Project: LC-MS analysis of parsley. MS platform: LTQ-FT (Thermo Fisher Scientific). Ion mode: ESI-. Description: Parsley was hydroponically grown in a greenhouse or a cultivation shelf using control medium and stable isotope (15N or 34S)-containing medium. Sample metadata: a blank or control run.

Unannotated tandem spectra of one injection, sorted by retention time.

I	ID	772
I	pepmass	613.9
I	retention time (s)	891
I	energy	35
m/z | I(rel)
--- | ---
530.0 | 27
567.4 | 65
569.5 | 24
595.8 | 34
596.4 | 100
598.9 | 10
602.9 | 47

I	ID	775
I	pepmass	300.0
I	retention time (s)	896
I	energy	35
m/z | I(rel)
--- | ---
232.4 | 11
241.1 | 15
253.1 | 28
254.1 | 48
256.1 | 35
281.2 | 48
282.0 | 87
283.1 | 100
284.1 | 42
300.1 | 13

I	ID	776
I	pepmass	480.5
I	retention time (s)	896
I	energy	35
m/z | I(rel)
--- | ---
349.3 | 30
400.1 | 11
436.3 | 23
437.0 | 35
451.9 | 18
457.0 | 85
458.0 | 22
461.7 | 34
469.8 | 9
471.5 | 100

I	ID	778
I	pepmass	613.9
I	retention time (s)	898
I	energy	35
m/z | I(rel)
--- | ---
569.4 | 33
595.7 | 100
596.3 | 53
613.8 | 44

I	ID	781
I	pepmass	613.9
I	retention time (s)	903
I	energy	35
m/z | I(rel)
--- | ---
208.1 | 13
487.4 | 30
567.7 | 25
568.7 | 21
572.5 | 33
596.5 | 100
613.7 | 37

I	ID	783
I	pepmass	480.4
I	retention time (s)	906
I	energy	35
m/z | I(rel)
--- | ---
230.2 | 14
384.2 | 9
397.0 | 9
416.2 | 18
434.7 | 23
435.6 | 29
439.6 | 8
443.8 | 17
462.0 | 26
465.7 | 15
471.0 | 100

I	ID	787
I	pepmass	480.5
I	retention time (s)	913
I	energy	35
m/z | I(rel)
--- | ---
393.2 | 79
408.2 | 20
434.2 | 71
436.4 | 58
449.9 | 11
457.4 | 38
458.8 | 100
461.9 | 43
462.8 | 17
471.0 | 62
473.2 | 12

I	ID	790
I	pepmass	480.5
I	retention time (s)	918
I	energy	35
m/z | I(rel)
--- | ---
331.1 | 81
395.7 | 18
423.6 | 49
434.2 | 28
437.0 | 43
461.7 | 100
465.2 | 14
470.5 | 12

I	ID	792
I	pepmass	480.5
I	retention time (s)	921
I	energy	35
m/z | I(rel)
--- | ---
273.9 | 39
382.2 | 37
419.0 | 62
433.8 | 100
435.4 | 56
437.9 | 24
457.6 | 69
461.9 | 95
462.8 | 76
466.0 | 15
471.5 | 54
472.9 | 82

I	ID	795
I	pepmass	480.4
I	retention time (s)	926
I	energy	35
m/z | I(rel)
--- | ---
388.4 | 22
412.6 | 12
418.9 | 24
433.8 | 77
435.8 | 40
437.0 | 33
461.4 | 15
463.0 | 100
470.9 | 31
480.8 | 58

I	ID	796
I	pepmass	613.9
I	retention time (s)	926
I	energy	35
m/z | I(rel)
--- | ---
449.1 | 100
482.1 | 25
567.4 | 15
579.6 | 90
581.8 | 54
590.5 | 69
593.7 | 25
595.9 | 78
604.7 | 78

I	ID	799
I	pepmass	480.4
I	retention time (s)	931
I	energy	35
m/z | I(rel)
--- | ---
389.3 | 53
404.9 | 62
405.9 | 16
418.1 | 42
433.7 | 73
435.4 | 16
436.8 | 76
450.0 | 52
457.7 | 40
458.8 | 23
461.8 | 100
462.9 | 70
471.4 | 50
